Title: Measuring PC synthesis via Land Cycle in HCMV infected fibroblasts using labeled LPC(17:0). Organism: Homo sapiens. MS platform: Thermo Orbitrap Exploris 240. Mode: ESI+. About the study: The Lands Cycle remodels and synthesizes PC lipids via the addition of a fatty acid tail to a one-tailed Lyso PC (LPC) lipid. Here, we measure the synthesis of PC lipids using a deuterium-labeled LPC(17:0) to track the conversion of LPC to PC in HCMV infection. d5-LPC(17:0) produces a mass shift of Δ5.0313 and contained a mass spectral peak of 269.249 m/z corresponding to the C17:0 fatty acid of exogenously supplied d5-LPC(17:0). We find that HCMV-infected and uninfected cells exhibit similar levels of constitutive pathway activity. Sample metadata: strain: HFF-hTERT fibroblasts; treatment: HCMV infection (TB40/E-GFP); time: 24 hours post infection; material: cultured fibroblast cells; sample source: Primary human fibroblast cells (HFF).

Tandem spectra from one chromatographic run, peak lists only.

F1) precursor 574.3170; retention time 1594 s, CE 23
202.0889, 999
463.2548, 658
517.1456, 619
82.0266, 521
135.8811, 507
67.9321, 495
198.0577, 481

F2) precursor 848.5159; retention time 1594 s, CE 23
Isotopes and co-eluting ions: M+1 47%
133.0861, 999
664.2110, 531
143.0197, 518
177.9718, 452
89.0595, 418

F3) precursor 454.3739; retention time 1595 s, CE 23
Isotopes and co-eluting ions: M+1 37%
113.0984, 999
143.0460, 982
359.4172, 973
111.0365, 850
62.0741, 844
85.9499, 838
235.1470, 814

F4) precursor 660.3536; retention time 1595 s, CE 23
89.0597, 999
133.0856, 741
85.1015, 466
177.1118, 453
643.4622, 433
343.3439, 362
255.2857, 353
224.2419, 350
198.1467, 347
273.2416, 339
115.0757, 335
147.9452, 328
195.1630, 321
126.0843, 310

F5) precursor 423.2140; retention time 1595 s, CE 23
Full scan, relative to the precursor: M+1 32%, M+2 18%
423.2138, 999
133.0860, 29
312.3322, 16
177.1121, 16
403.2699, 16
384.1689, 15
76.0838, 14

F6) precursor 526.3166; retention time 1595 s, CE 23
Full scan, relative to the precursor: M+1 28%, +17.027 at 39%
327.2020, 999
134.8956, 303
115.0726, 265
217.1260, 265
205.9553, 254

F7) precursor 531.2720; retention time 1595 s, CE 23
531.2715, 999
240.1708, 51
413.0061, 49
466.3012, 47
330.9961, 46
313.1915, 40

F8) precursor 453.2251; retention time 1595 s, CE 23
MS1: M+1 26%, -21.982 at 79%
453.2249, 999
202.0889, 118
109.9148, 62
315.0766, 58
150.1364, 57
224.8475, 55

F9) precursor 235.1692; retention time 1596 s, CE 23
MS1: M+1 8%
235.1692, 999
179.1064, 14

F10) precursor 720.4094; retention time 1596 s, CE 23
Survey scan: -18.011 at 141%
138.9108, 999
489.1451, 841
455.1368, 795
286.2246, 793

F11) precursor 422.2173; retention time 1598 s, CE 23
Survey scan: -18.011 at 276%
99.3601, 999
69.1996, 939
106.6894, 933
65.1854, 889
79.4039, 863
166.2031, 863
106.3313, 861
96.0344, 845
100.1463, 843
174.1364, 843
291.6706, 812
183.5799, 803
50.8283, 773

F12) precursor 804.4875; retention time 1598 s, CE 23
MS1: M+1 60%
133.0860, 999
89.0598, 580
787.4590, 419
105.0701, 363
154.8678, 306
619.8594, 301
484.0390, 277
487.0216, 273
127.8863, 273
225.1273, 260

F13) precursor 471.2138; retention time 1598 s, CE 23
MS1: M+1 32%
471.2140, 999
176.8888, 36
61.9246, 33
160.0829, 29

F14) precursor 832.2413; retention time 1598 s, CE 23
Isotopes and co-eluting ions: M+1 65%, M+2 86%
355.0705, 999
299.0620, 264
221.0851, 165
239.0957, 153
202.0888, 152
429.0898, 145
281.0518, 116
415.0384, 111
149.0451, 99
684.3259, 92
318.2239, 88
172.1339, 87
315.7216, 85
240.1443, 84

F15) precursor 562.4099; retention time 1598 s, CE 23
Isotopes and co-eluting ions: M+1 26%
475.0023, 999
445.0344, 834
506.1658, 769
175.9239, 746
437.1292, 711
156.1739, 691

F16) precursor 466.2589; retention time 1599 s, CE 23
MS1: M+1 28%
254.7083, 999
75.1254, 992
148.2256, 981
61.2083, 864
50.5306, 826
352.8594, 824
363.7827, 822
167.2546, 811
70.7727, 787
129.6792, 770
79.4996, 754

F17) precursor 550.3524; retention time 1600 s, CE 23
135.8480, 999
376.3019, 951
358.3168, 907
104.0377, 876
451.0839, 836
103.9611, 788

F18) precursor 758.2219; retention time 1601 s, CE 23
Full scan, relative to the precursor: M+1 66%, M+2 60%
299.0616, 999
429.0881, 594
503.1072, 464
355.0701, 461
415.0364, 425
359.0287, 321
281.0511, 260
239.0953, 156
221.0844, 144
149.0449, 126
225.0431, 109
167.0556, 101
295.1035, 77
300.0583, 51

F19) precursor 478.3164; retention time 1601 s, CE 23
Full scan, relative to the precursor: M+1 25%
239.1786, 999
245.8371, 999
188.1757, 864
129.8889, 860
396.1186, 854
330.0811, 833
275.1105, 830
84.1150, 769

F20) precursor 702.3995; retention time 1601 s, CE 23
133.0860, 999
89.0598, 752
503.3068, 631
177.1114, 621
221.1376, 373
672.2377, 346
505.5124, 326
385.7669, 316
301.0385, 294

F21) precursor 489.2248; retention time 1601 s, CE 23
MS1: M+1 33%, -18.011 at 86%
489.2252, 999
418.9948, 27
426.7383, 26
194.9859, 25
185.1212, 24
329.0393, 24
62.0233, 23
344.9773, 23
128.0900, 22
233.9935, 22

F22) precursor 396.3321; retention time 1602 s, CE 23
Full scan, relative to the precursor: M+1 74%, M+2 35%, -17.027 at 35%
134.1176, 999
262.9939, 598
272.3182, 530
50.9332, 512
146.1699, 486

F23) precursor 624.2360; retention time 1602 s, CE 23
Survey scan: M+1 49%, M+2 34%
295.1034, 999
358.0244, 994
202.8688, 934
340.8454, 844
178.1199, 818

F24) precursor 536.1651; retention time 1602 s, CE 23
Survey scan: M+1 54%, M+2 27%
299.0623, 999
415.0375, 538
503.1092, 410
281.0501, 347
252.8868, 252
331.2307, 221
56.9225, 221
221.0544, 195

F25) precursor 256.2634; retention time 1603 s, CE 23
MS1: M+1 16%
256.2631, 999

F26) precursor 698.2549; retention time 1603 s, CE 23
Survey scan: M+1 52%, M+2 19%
295.1035, 999
239.0949, 607
319.7555, 485
330.6639, 443
369.1217, 435
114.0640, 428

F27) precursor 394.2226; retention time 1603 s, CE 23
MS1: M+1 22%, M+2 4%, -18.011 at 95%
192.9932, 999
65.0828, 926
190.9174, 904
198.1473, 892
156.0196, 804
109.0259, 800
233.8668, 788
260.2271, 786

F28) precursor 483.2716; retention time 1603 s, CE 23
467.3571, 999
133.0861, 819
177.1120, 607
89.0598, 569
327.2026, 557
286.2541, 343
212.8009, 336
167.0742, 328
202.1489, 328
427.9482, 318
194.9306, 298

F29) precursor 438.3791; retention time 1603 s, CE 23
239.1485, 999
171.1816, 639
85.8667, 617
122.1493, 566

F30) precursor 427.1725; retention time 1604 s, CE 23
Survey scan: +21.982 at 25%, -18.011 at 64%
427.1725, 999
202.0657, 137
367.2937, 79
367.3582, 70
170.0947, 70
65.0919, 67
73.9525, 65
196.0571, 59

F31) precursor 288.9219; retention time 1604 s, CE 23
220.9347, 999
90.9766, 574
202.0655, 477
51.0046, 260

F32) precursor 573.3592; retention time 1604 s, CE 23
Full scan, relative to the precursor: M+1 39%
89.0597, 999
105.0697, 707
133.0856, 471
177.1123, 417
507.8003, 340
224.1566, 321
167.0367, 318
121.0370, 313

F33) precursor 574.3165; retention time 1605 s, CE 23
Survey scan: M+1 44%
464.8266, 999
502.9270, 888
378.3172, 884
203.8073, 846
469.0777, 837
539.9547, 829
64.0335, 820
517.1268, 789
197.9673, 782
69.0689, 731

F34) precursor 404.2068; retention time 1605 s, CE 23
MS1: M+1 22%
69.2283, 999
160.4995, 999
99.9886, 973
194.6600, 960
226.9611, 887

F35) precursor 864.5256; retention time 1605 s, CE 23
133.0863, 999
177.1124, 617
329.1884, 566
356.6844, 519
520.0340, 444
362.0769, 436
162.8970, 392
96.0914, 374

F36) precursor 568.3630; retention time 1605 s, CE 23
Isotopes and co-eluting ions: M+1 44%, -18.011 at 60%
271.1034, 999
478.4421, 999
73.9105, 954
146.0871, 908
543.0790, 890

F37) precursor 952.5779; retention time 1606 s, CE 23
105.0699, 999
133.0860, 785
333.4765, 468
106.1844, 466
825.4818, 435
138.4893, 417
153.4538, 377

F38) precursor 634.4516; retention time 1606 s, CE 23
484.1746, 999
454.5522, 798
291.2046, 794
249.2581, 791

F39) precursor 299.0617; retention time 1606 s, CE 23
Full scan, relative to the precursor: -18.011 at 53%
225.1270, 999
299.0613, 729
202.0654, 404
132.9454, 241

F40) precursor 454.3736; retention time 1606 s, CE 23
437.3465, 999
133.0859, 912
323.9433, 525
177.1118, 498
319.7003, 474
89.0598, 409
64.9335, 400
63.0888, 342

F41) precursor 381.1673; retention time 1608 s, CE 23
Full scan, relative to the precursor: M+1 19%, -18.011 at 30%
381.1672, 999
87.0526, 21
60.0001, 21
233.9094, 21
231.2833, 20

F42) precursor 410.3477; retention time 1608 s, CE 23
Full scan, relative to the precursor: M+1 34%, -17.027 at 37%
77.7171, 999
191.8763, 906
67.1831, 879
69.5408, 870
163.4992, 859
152.6208, 846
78.7410, 845
359.0190, 837
54.1924, 775
59.1557, 766
76.0337, 747

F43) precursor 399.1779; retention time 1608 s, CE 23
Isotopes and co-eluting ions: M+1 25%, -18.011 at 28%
399.1776, 999
134.1175, 25
116.1068, 22
380.3524, 11
381.3548, 10
292.9001, 10
81.9991, 8
296.2946, 8
268.9781, 8
168.0474, 8
196.1789, 7

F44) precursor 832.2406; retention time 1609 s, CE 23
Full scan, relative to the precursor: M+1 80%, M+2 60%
355.0703, 999
299.0619, 393
415.0370, 226
429.0891, 223
239.0952, 201
281.0515, 140
359.0296, 133
88.9780, 95
221.0839, 90
289.9699, 78
440.3222, 66

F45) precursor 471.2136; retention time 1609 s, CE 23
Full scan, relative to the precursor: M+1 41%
471.2147, 999
180.0137, 69
205.1777, 68
380.3190, 64
406.0569, 56
129.0518, 55
119.9648, 54
125.9196, 52
256.1078, 51

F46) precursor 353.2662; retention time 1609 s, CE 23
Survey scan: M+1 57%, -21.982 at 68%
353.2662, 999
249.7678, 65
121.1303, 64
346.7236, 63
145.0746, 62

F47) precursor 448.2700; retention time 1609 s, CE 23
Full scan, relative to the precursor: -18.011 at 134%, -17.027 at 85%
419.3007, 999
189.0440, 959
108.1013, 950
51.0736, 946
80.9844, 934
67.8947, 921

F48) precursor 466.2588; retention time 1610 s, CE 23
102.9379, 999
396.2376, 917
114.8581, 852
464.4111, 779

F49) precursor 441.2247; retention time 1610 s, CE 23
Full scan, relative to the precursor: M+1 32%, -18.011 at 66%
441.2246, 999
438.9473, 15
325.0137, 13
73.8959, 12
184.7985, 12

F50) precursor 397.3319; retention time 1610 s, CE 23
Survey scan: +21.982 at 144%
397.3278, 999
81.0699, 203
379.3396, 144
134.1172, 133
196.0136, 114

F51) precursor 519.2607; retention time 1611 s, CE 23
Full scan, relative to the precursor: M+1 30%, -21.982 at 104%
519.2612, 999
299.0620, 75
126.8488, 60
91.9621, 48
68.0081, 45
214.8636, 42
115.8758, 39

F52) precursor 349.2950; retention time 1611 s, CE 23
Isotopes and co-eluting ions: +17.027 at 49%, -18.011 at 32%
64.8695, 999
50.4079, 921
172.1787, 902
185.6418, 870
62.5400, 859
69.4870, 841
64.6199, 831
65.8841, 830
63.3337, 801

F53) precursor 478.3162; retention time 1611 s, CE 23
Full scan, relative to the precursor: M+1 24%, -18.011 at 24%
202.0889, 999
458.1065, 617
247.8097, 609
306.3614, 589
373.1960, 588
340.3324, 587
414.0418, 582
218.9502, 536
205.8488, 508

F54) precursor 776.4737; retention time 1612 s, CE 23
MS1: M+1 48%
591.5366, 999
564.3467, 347
133.0867, 331
482.4192, 317
198.9909, 307
483.2542, 300
638.6443, 286
496.9048, 285
419.0643, 271

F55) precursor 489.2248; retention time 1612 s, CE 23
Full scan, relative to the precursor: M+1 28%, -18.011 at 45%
489.2252, 999
202.0889, 38
418.9990, 27
458.3535, 24
359.0983, 23
386.3214, 22
453.7556, 21
345.7448, 21
252.1893, 21
397.1476, 20
61.9156, 20
410.1943, 20

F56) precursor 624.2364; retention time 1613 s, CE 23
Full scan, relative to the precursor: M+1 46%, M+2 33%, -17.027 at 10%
295.1041, 999
267.2703, 484
137.1409, 472
186.9126, 454
563.1345, 448
194.8962, 443
495.6510, 431
168.0930, 395

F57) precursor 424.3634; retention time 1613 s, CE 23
134.9395, 999
228.8383, 972
332.7231, 928
67.0355, 916
79.9014, 906
331.2531, 893
126.8992, 848

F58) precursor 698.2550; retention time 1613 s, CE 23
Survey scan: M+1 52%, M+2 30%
369.1220, 999
221.0845, 810
202.0890, 795
239.0946, 769
295.1034, 645
99.1081, 491
662.7953, 452
313.1126, 447
455.8015, 440
254.0142, 435
640.1108, 428
94.0001, 408
105.0424, 388

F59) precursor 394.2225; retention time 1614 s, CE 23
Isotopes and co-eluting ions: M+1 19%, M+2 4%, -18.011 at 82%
340.2831, 999
371.6583, 997
266.7080, 962
82.9607, 946
214.2657, 915
127.8327, 884

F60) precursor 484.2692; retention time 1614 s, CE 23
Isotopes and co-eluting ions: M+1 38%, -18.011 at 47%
484.2748, 999
133.0858, 206
89.0598, 170
129.9103, 153
95.9478, 143
442.2888, 143
481.7141, 143
109.8416, 137
